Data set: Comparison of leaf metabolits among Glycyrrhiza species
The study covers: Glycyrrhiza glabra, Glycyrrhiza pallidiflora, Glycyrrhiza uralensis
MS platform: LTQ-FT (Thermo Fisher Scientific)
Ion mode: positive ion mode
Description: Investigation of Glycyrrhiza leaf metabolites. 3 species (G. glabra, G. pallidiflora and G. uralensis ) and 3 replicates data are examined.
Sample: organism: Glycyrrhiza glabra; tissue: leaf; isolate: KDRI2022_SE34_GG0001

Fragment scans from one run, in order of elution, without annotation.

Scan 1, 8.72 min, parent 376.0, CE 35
| m/z | rel. int. |
|---|---|
| 307.9 | 100 |

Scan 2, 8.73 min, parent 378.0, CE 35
| m/z | rel. int. |
|---|---|
| 310.0 | 100 |

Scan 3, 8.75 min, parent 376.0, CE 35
| m/z | rel. int. |
|---|---|
| 308.0 | 100 |

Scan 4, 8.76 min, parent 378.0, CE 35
| m/z | rel. int. |
|---|---|
| 310.0 | 100 |

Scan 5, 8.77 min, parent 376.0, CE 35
| m/z | rel. int. |
|---|---|
| 308.0 | 100 |

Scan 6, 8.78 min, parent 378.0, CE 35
| m/z | rel. int. |
|---|---|
| 310.0 | 100 |

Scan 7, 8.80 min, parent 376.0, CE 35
| m/z | rel. int. |
|---|---|
| 308.0 | 100 |

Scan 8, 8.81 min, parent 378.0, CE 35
| m/z | rel. int. |
|---|---|
| 309.9 | 100 |

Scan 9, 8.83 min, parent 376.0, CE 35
| m/z | rel. int. |
|---|---|
| 308.0 | 100 |

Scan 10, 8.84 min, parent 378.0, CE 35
| m/z | rel. int. |
|---|---|
| 310.0 | 100 |

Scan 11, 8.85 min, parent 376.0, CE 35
| m/z | rel. int. |
|---|---|
| 308.0 | 100 |

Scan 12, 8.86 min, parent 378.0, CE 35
| m/z | rel. int. |
|---|---|
| 310.0 | 100 |
